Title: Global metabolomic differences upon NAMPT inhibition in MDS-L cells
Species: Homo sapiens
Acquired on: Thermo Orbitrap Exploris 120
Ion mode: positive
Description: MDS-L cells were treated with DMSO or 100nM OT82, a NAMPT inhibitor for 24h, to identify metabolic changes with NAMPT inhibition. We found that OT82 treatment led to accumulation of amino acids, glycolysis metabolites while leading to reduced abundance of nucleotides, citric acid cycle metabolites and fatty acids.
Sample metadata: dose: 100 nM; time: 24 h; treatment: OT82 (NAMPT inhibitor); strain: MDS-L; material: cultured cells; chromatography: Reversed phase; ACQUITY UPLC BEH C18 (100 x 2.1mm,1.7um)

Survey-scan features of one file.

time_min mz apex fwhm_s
4.15 199.029 7.0e4 6
4.15 362.226 6.5e4 3
4.15 173.978 6.2e4 9
4.15 248.902 6.1e4 3
4.15 247.167 6.0e4 2
4.16 100.014 2.4e5 2
4.16 336.935 1.3e5 4
4.16 200.991 1.1e5 5
4.16 137.483 1.1e5 4
4.16 288.892 8.6e4 5
4.16 302.896 7.3e4 4
4.16 140.041 5.3e4 3
4.16 357.448 1.6e5 9
4.16 350.933 1.3e5 8
4.16 131.035 8.3e4 7
4.16 126.987 8.2e4 3
4.16 83.039 7.7e4 2
4.17 96.011 1.2e5 4
4.17 166.004 7.5e4 7
4.17 179.991 6.7e4 2
4.17 90.055 4.8e4 2
4.17 203.086 2.2e5 14
4.17 96.961 2.1e5 2
4.17 113.029 2.1e5 3
4.17 227.983 1.8e5 14
4.17 249.593 1.3e5 12
4.17 130.979 1.0e5 4
4.17 78.500 9.6e4 1
4.17 119.957 6.9e4 5
4.17 189.008 5.8e4 10
4.17 148.472 5.7e4 5
4.17 322.489 4.5e4 2
4.18 119.029 3.5e5 8
4.18 83.086 5.7e4 4
4.18 153.998 5.0e4 2
4.18 100.014 2.8e5 3
4.18 169.977 1.7e5 11
4.18 143.959 1.4e5 2
4.18 149.940 9.0e4 15
4.18 503.158 5.5e4 4
4.18 142.978 5.3e4 3
4.18 98.537 5.1e4 4
4.18 303.592 4.7e4 2
4.18 117.538 4.6e4 1
4.19 91.505 4.9e5 6
4.19 156.966 4.0e5 14
4.19 104.522 6.7e4 2
4.19 98.528 6.3e4 2
4.19 102.092 5.0e4 1
4.19 109.970 4.8e4 4
4.19 226.955 9.9e4 1
4.19 185.989 8.1e4 7
4.19 318.908 7.1e4 6
4.19 128.971 7.0e4 3
4.19 201.973 6.6e4 2
4.19 201.984 6.4e4 4
4.19 304.892 4.7e5 18
4.19 117.027 6.9e4 1
4.19 278.897 5.6e4 12
4.20 161.970 1.6e5 4
4.20 165.994 9.1e4 9
4.20 175.977 8.4e4 8
4.20 209.013 6.1e4 2
4.20 137.964 5.9e4 5
4.20 98.527 4.3e4 3
4.20 170.081 4.1e4 2
4.20 139.988 3.7e5 5
4.20 147.970 3.3e5 5
4.20 299.913 2.9e5 13
4.20 301.976 8.1e4 6
4.20 119.523 5.1e4 2
4.20 204.088 4.7e4 6
4.21 235.960 9.8e4 3
4.21 98.487 6.0e4 3
4.21 98.500 5.5e4 3
4.21 131.022 5.0e4 3
4.21 103.039 4.8e4 2
4.21 139.018 4.6e4 4
4.21 98.493 4.3e4 3
4.21 97.969 1.5e5 5
4.21 197.992 1.3e5 11
4.21 138.495 6.9e4 7
4.21 190.993 6.2e4 11
4.21 100.040 5.3e4 3
4.21 249.970 5.1e4 2
4.21 143.963 4.4e4 4
4.21 68.495 4.3e4 3
4.22 114.972 4.5e5 30
4.22 100.014 3.6e5 2
4.22 119.517 1.4e5 2
4.22 163.491 8.3e4 3
4.22 328.434 6.7e4 11
4.22 177.975 6.1e4 4
4.22 87.506 5.8e4 2
4.22 174.957 5.1e4 8
4.22 99.034 4.7e4 4
4.22 252.401 4.0e4 2
4.22 194.118 4.1e4 2
4.23 105.520 4.9e5 8
4.23 143.959 1.3e5 5
4.23 200.991 9.7e4 5
4.23 277.905 6.7e4 3
4.23 83.039 6.0e4 5
4.23 114.092 4.9e4 3
4.23 113.518 4.8e4 4
4.23 253.216 3.4e4 2
4.23 74.531 3.4e4 2
4.23 78.500 1.2e5 4
4.23 69.495 7.5e4 5
4.23 302.896 7.5e4 4
4.23 106.022 7.5e4 4
4.23 101.020 6.4e4 6
4.23 122.019 5.6e4 3
4.23 349.448 5.4e4 3
4.23 188.458 5.3e4 5
4.23 330.916 4.1e4 5
4.23 186.076 3.5e4 2
4.24 78.999 1.1e5 8
4.24 102.509 8.5e4 4
4.24 79.997 6.1e4 4
4.24 178.086 4.7e4 3
4.24 102.533 4.5e4 5
4.24 190.988 4.4e4 1
4.24 96.961 1.9e5 3
4.24 101.011 1.4e5 3
4.24 96.011 9.3e4 2
4.24 97.992 5.7e4 7
4.24 213.983 3.8e4 5
4.25 112.520 2.6e5 7
4.25 69.994 7.6e4 3
4.25 117.935 7.6e4 6
4.25 100.513 6.5e4 8
4.25 119.517 6.0e4 4
4.25 142.956 4.8e4 3
4.25 98.487 4.1e4 6
4.25 128.107 3.8e4 3
4.25 337.439 7.1e4 5
4.25 88.023 5.8e4 3
4.25 98.537 4.4e4 5
4.25 179.991 4.2e4 4
4.25 187.984 3.2e4 2
4.25 207.985 2.8e4 2
4.26 100.014 2.5e5 1
4.26 133.975 1.4e5 4
4.26 273.949 6.4e4 3
4.26 221.994 5.4e4 6
4.26 170.961 5.3e4 11
4.26 391.284 5.2e4 9
4.26 209.013 5.1e4 3
4.26 248.901 4.9e4 6
4.26 105.517 4.7e4 3
4.26 194.982 4.2e4 1
4.26 137.483 4.1e4 8
4.26 302.916 4.1e4 3
4.26 189.980 3.9e4 3
4.26 272.902 3.3e4 5
4.26 187.960 7.8e4 1
4.26 102.553 5.5e4 3
4.26 139.018 5.0e4 3
4.26 169.002 4.0e4 4
4.27 200.000 1.9e5 8
4.27 274.901 8.5e4 14
4.27 90.510 6.8e4 2
4.27 104.030 5.6e4 2
4.27 117.027 5.2e4 9
4.27 199.029 4.8e4 8
4.27 100.014 2.6e5 1
4.27 441.189 8.3e4 4
4.27 294.863 8.0e4 20
4.27 195.102 5.3e4 4
4.27 160.965 5.1e4 9
4.27 128.042 3.5e4 2
4.27 236.957 3.5e4 5
4.28 98.502 5.0e4 1
4.28 86.097 3.7e4 2
4.28 90.948 3.1e4 2
4.28 87.506 5.5e4 6
4.28 78.500 4.9e4 2
4.28 199.975 4.5e4 1
4.28 176.951 3.2e4 3
4.28 201.984 3.1e4 2
4.28 156.991 4.9e5 3
4.28 224.465 6.1e4 4
4.28 311.454 4.4e4 3
4.28 177.975 3.9e4 13
4.28 177.972 3.5e4 7
4.28 163.940 2.9e4 2
4.29 119.029 2.2e5 1
4.29 356.955 5.4e4 5
4.29 98.528 3.4e4 6
4.29 143.963 3.0e4 2
4.29 143.959 1.4e5 3
4.29 200.991 6.3e4 2
4.29 152.071 4.1e4 2
4.29 131.162 3.4e4 4
4.30 100.014 2.6e5 5
4.30 210.933 5.3e4 17
4.30 89.003 4.8e4 4
4.30 249.970 4.6e4 2
4.30 145.990 4.4e4 2
